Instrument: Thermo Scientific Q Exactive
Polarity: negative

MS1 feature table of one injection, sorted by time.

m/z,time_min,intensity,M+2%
309.174,2.02,3.8e5,-
484.304,2.02,2.2e5,-
315.127,2.03,2.3e5,-
353.200,2.03,1.9e5,-
168.989,2.03,1.2e5,-
216.994,2.03,1.0e5,-
281.059,2.04,6.0e5,-
327.180,2.04,5.0e5,-
481.298,2.04,3.4e5,-
309.127,2.04,2.5e5,-
327.190,2.04,2.4e5,-
301.129,2.04,2.3e5,-
353.215,2.04,1.5e5,-
456.273,2.04,1.5e5,-
267.109,2.04,1.3e5,-
316.636,2.04,1.2e5,-
637.359,2.04,1.0e5,-
314.168,2.04,9.3e4,-
239.997,2.04,3.1e5,-
172.991,2.04,1.4e5,-
387.184,2.04,1.0e5,-
294.104,2.04,9.8e4,-
310.135,2.05,1.3e5,-
212.979,2.05,1.3e5,-
303.127,2.06,2.1e5,-
417.210,2.06,1.2e5,-
328.183,2.06,1.1e5,-
298.156,2.06,7.2e5,-
483.168,2.06,4.2e5,-
316.134,2.06,3.1e5,-
299.148,2.07,1.9e5,-
162.982,2.07,1.0e5,-
547.282,2.07,2.3e5,-
377.160,2.07,9.1e4,-
309.153,2.08,1.3e5,-
182.009,2.08,9.8e4,-
308.119,2.08,3.8e5,-
323.168,2.09,1.4e5,-
297.628,2.09,1.4e5,-
323.124,2.09,1.3e5,-
359.165,2.09,9.3e4,-
489.277,2.09,6.2e5,6
296.119,2.09,6.1e5,-
315.136,2.09,3.9e5,-
535.283,2.09,3.2e5,-
316.116,2.09,1.0e5,-
283.110,2.10,4.0e5,-
246.075,2.10,1.2e5,-
328.064,2.11,1.5e5,-
484.172,2.11,1.2e5,-
653.300,2.11,2.7e5,-
304.135,2.11,1.2e5,-
263.582,2.11,9.5e4,-
537.324,2.11,9.2e4,-
497.293,2.12,1.5e5,-
299.629,2.12,1.4e5,-
255.133,2.12,9.7e4,-
243.992,2.13,4.2e5,-
247.082,2.13,1.4e5,-
285.614,2.13,6.5e5,-
324.132,2.13,2.0e5,-
236.096,2.13,1.5e5,-
317.212,2.13,1.2e5,-
339.044,2.13,1.0e5,-
294.627,2.13,1.0e5,-
223.134,2.14,2.7e5,-
315.196,2.14,9.3e4,-
297.243,2.14,1.9e5,-
268.997,2.14,1.6e5,-
298.072,2.15,3.4e5,-
293.212,2.15,1.1e5,-
817.501,2.16,5.5e5,26
280.612,2.16,4.8e5,-
239.013,2.16,2.3e5,-
815.485,2.16,1.7e5,-
287.619,2.16,1.1e5,-
269.212,2.17,2.2e5,-
432.163,2.17,1.0e5,-
432.221,2.17,5.2e5,-
303.109,2.17,2.9e5,-
314.975,2.17,2.1e5,-
290.083,2.17,1.6e5,-
551.267,2.17,1.1e5,-
560.235,2.17,1.0e5,-
434.237,2.17,9.7e4,-
293.612,2.19,1.6e5,-
281.619,2.19,1.4e5,-
307.627,2.20,2.0e5,-
387.160,2.20,2.0e5,-
300.619,2.20,1.7e5,-
255.088,2.20,1.7e5,-
282.020,2.20,1.4e5,-
451.273,2.20,1.4e5,-
497.167,2.20,4.3e5,8
179.038,2.20,2.7e5,-
209.118,2.20,1.6e5,-
249.077,2.20,1.4e5,-
304.117,2.21,1.3e5,-
241.072,2.22,2.7e5,-
343.249,2.22,1.2e5,-
207.102,2.22,9.4e4,-
239.129,2.23,2.1e5,-
269.131,2.25,1.1e5,-
430.242,2.26,2.2e5,-
513.288,2.26,1.3e5,-
181.017,2.26,1.1e5,-
475.180,2.26,9.9e4,-
406.242,2.27,2.8e5,-
386.273,2.27,2.7e5,-
313.238,2.27,2.2e5,-
404.226,2.27,2.2e5,-
221.083,2.27,1.5e5,-
493.328,2.27,1.0e5,-
188.038,2.27,9.7e4,-
793.501,2.28,2.4e5,-
246.007,2.28,1.9e5,-
137.024,2.28,3.5e5,-
343.170,2.28,2.3e5,-
181.087,2.28,1.8e5,-
384.257,2.28,1.6e5,-
358.242,2.29,2.9e5,-
308.635,2.29,2.4e5,-
269.118,2.29,2.2e5,-
389.175,2.29,2.0e5,-
301.627,2.29,1.8e5,-
382.242,2.29,1.3e5,-
515.304,2.29,7.0e5,-
428.316,2.29,1.6e5,-
795.516,2.29,1.6e5,-
414.304,2.29,1.4e5,-
473.164,2.29,1.3e5,-
430.184,2.30,3.0e5,-
271.228,2.30,2.8e5,-
772.517,2.30,2.0e5,-
416.316,2.30,1.4e5,-
426.301,2.30,1.4e5,-
300.087,2.30,1.4e5,-
93.034,2.30,2.1e5,-
402.300,2.31,2.8e5,-
327.424,2.31,2.8e5,-
459.344,2.31,1.6e5,-
297.108,2.31,1.5e5,-
359.244,2.31,9.4e4,-
394.332,2.32,1.9e5,-
743.485,2.32,1.9e5,-
171.012,2.32,1.6e5,-
277.145,2.32,1.4e5,-
379.357,2.32,1.0e5,-
232.023,2.32,1.6e5,-
368.262,2.32,1.6e5,-
312.132,2.32,1.6e5,-
367.358,2.33,5.7e5,-
382.332,2.33,3.9e5,-
325.311,2.33,2.7e5,-
339.216,2.33,2.5e5,-
370.278,2.33,1.3e5,-
368.316,2.34,3.0e5,-
351.326,2.34,2.8e5,-
747.516,2.34,2.2e5,-
342.246,2.34,2.1e5,-
348.141,2.34,2.1e5,-
314.103,2.34,1.2e5,-
767.485,2.34,1.1e5,-
339.326,2.34,7.5e5,-
353.342,2.34,4.9e5,-
357.279,2.34,4.3e5,-
655.472,2.34,3.9e5,-
169.087,2.34,3.0e5,-
222.113,2.34,1.8e5,-
745.501,2.34,1.7e5,-
345.243,2.34,1.5e5,-
542.314,2.34,1.4e5,-
361.311,2.34,1.4e5,-
881.484,2.34,1.3e5,-
469.343,2.34,1.3e5,-
773.532,2.34,1.1e5,-
241.086,2.34,1.1e5,-
383.335,2.34,1.1e5,-
195.139,2.34,1.1e5,-
269.139,2.35,7.1e5,-
155.001,2.35,6.6e5,-
355.263,2.35,5.6e5,-
508.330,2.35,3.0e5,-
225.113,2.35,2.9e5,-
263.130,2.35,2.7e5,-
350.215,2.35,2.5e5,-
392.316,2.35,1.5e5,-
325.216,2.35,1.4e5,-
359.295,2.35,1.4e5,-
783.480,2.35,1.1e5,-
333.279,2.35,4.8e5,-
323.295,2.35,2.0e5,-
276.138,2.35,1.7e5,-
167.071,2.35,1.2e5,-
637.282,2.35,1.0e5,-
354.247,2.35,9.7e4,-
273.185,2.36,4.0e5,-
335.295,2.36,3.5e5,-
350.175,2.36,1.9e5,-
330.242,2.36,1.5e5,-
231.139,2.36,1.3e5,-
315.218,2.36,1.3e5,-
349.144,2.36,1.1e5,-
480.298,2.36,9.8e4,-
349.310,2.36,9.4e4,-
631.472,2.36,6.4e5,-
83.025,2.36,1.9e5,-
657.487,2.36,1.6e5,-
285.596,2.36,1.5e5,-
635.502,2.36,1.4e5,-
399.219,2.36,1.3e5,-
616.538,2.36,1.2e5,-
304.404,2.36,1.2e5,-
607.472,2.37,4.7e5,-
593.550,2.37,3.5e5,-
199.097,2.37,2.9e5,-
633.487,2.37,2.7e5,-
357.185,2.37,2.2e5,-
209.118,2.37,2.0e5,-
615.534,2.37,1.8e5,-
785.495,2.37,1.6e5,-
509.333,2.37,1.3e5,-
605.456,2.37,1.3e5,-
385.179,2.37,1.1e5,-
489.324,2.37,1.0e5,-
611.503,2.37,7.3e5,-
315.232,2.37,3.1e5,-
591.535,2.37,2.6e5,-
371.165,2.37,2.2e5,-
421.299,2.37,2.0e5,-
468.119,2.37,1.8e5,-
222.958,2.37,1.8e5,-
250.027,2.37,1.1e5,-
236.105,2.37,1.0e5,-
286.272,2.38,5.8e5,-
294.601,2.38,5.7e5,-
296.606,2.38,4.0e5,-
79.957,2.38,3.2e5,-
299.259,2.38,3.1e5,-
609.488,2.38,2.9e5,-
481.282,2.38,1.7e5,-
581.550,2.38,1.6e5,-
285.113,2.38,1.3e5,-
613.519,2.38,6.0e5,-
314.215,2.38,6.0e5,-
300.199,2.38,5.1e5,-
344.287,2.38,4.7e5,-
324.200,2.38,3.3e5,-
584.475,2.38,2.1e5,-
457.153,2.38,1.7e5,-
372.159,2.38,1.6e5,-
87.045,2.38,1.3e5,-
288.609,2.39,4.0e5,-
589.519,2.39,3.2e5,-
296.612,2.39,2.4e5,-
96.960,2.39,2.0e5,-
403.287,2.39,1.4e5,-
801.491,2.39,1.4e5,-
480.278,2.39,6.5e5,-
182.045,2.39,3.4e5,-
73.029,2.39,3.3e5,-
344.243,2.39,2.5e5,-
249.185,2.39,1.6e5,-
585.487,2.40,7.6e5,-
377.235,2.40,2.8e5,-
116.928,2.40,2.2e5,-
348.159,2.40,1.9e5,-
569.277,2.40,1.9e5,-
303.607,2.40,1.8e5,-
576.229,2.40,1.4e5,-
233.155,2.40,6.0e5,-
79.957,2.40,5.4e5,-
500.137,2.40,5.0e5,-
561.488,2.40,4.9e5,-
153.981,2.40,4.6e5,-
583.472,2.40,4.3e5,-
393.240,2.40,4.1e5,-
284.148,2.40,3.4e5,-
381.058,2.40,3.4e5,-
327.959,2.40,3.3e5,-
511.272,2.40,2.8e5,-
668.280,2.40,2.3e5,-
460.158,2.40,1.8e5,-
457.331,2.40,1.6e5,-
559.472,2.41,6.3e5,-
626.269,2.41,5.3e5,-
341.269,2.41,3.7e5,-
553.519,2.41,3.5e5,-
446.326,2.41,2.6e5,-
316.212,2.41,2.1e5,-
233.012,2.41,1.7e5,-
271.145,2.41,1.7e5,-
339.253,2.41,1.6e5,-
80.965,2.41,1.6e5,-
199.133,2.41,1.3e5,-
254.622,2.41,7.2e5,-
444.163,2.41,5.8e5,-
239.107,2.41,4.7e5,-
559.116,2.41,4.3e5,-
271.228,2.41,2.6e5,-
293.248,2.41,2.4e5,-
82.954,2.41,2.0e5,-
289.110,2.41,1.8e5,-
234.158,2.41,1.7e5,-
267.232,2.42,7.6e5,-
111.975,2.42,3.5e5,-
275.045,2.42,2.8e5,-
335.151,2.42,2.3e5,-
654.301,2.42,2.1e5,-
557.456,2.42,2.1e5,-
399.089,2.42,2.1e5,-
309.169,2.42,1.9e5,-
187.097,2.42,1.7e5,-
300.087,2.42,1.5e5,-
340.136,2.42,4.0e5,-
525.487,2.42,3.1e5,-
329.269,2.42,2.4e5,-
191.107,2.42,2.2e5,-
143.071,2.42,2.0e5,-
85.029,2.42,1.8e5,-
349.166,2.42,1.7e5,-
554.522,2.42,9.2e4,-
171.102,2.43,6.0e5,-
286.184,2.43,5.3e5,-
294.619,2.43,3.4e5,-
275.201,2.43,2.6e5,-
578.244,2.43,2.0e5,-
497.456,2.43,1.8e5,-
375.256,2.43,1.7e5,-
149.024,2.43,1.6e5,-
747.516,2.43,1.5e5,-
272.168,2.43,7.5e5,-
163.040,2.43,5.1e5,-
358.152,2.43,3.4e5,-
295.133,2.43,3.2e5,-
404.150,2.43,2.6e5,-
251.201,2.43,2.0e5,-
487.341,2.43,1.8e5,-
485.326,2.43,1.7e5,-
303.066,2.43,1.6e5,-
496.295,2.43,1.5e5,-
284.940,2.43,1.4e5,-
451.150,2.44,4.3e5,-
279.085,2.44,4.3e5,-
374.139,2.44,3.0e5,-
270.076,2.44,3.0e5,-
393.267,2.44,2.3e5,-
384.311,2.44,1.6e5,-
247.170,2.44,1.4e5,-
513.288,2.44,1.3e5,-
237.185,2.44,1.2e5,-
325.273,2.44,1.1e5,-
253.087,2.44,3.9e5,-
289.616,2.44,3.5e5,-
279.379,2.44,2.9e5,-
284.417,2.44,2.6e5,-
301.238,2.44,2.5e5,-
278.221,2.44,2.2e5,-
366.210,2.44,1.7e5,-
185.118,2.44,1.4e5,-
268.237,2.44,1.4e5,-
91.055,2.44,1.3e5,-
640.249,2.44,1.3e5,-
509.456,2.44,1.2e5,-
461.293,2.44,1.2e5,-
255.630,2.45,1.7e5,-
249.150,2.45,1.3e5,-
155.001,2.45,7.4e5,-
239.201,2.45,2.1e5,-
608.358,2.45,1.6e5,-
358.171,2.45,1.3e5,-
642.265,2.45,1.1e5,-
265.217,2.45,9.5e4,-
483.441,2.46,2.8e5,-
291.124,2.46,2.4e5,-
207.139,2.46,2.1e5,-
313.238,2.46,1.8e5,-
353.306,2.46,1.2e5,-
399.184,2.46,1.1e5,-
133.991,2.46,1.0e5,-
446.179,2.46,9.4e4,-
236.105,2.46,5.9e5,-
299.075,2.46,2.8e5,-
670.295,2.46,1.8e5,-
149.133,2.46,1.4e5,-
256.137,2.46,1.2e5,-
449.149,2.46,1.2e5,-
529.283,2.46,1.2e5,-
277.181,2.46,1.1e5,-
289.110,2.46,1.1e5,-
501.215,2.46,9.9e4,-
367.042,2.46,9.6e4,-
343.227,2.47,5.3e5,-
356.171,2.47,3.6e5,-
225.186,2.47,2.8e5,-
509.362,2.47,2.3e5,-
405.158,2.47,2.2e5,-
220.146,2.47,1.5e5,-
352.158,2.47,1.4e5,-
187.133,2.47,1.4e5,-
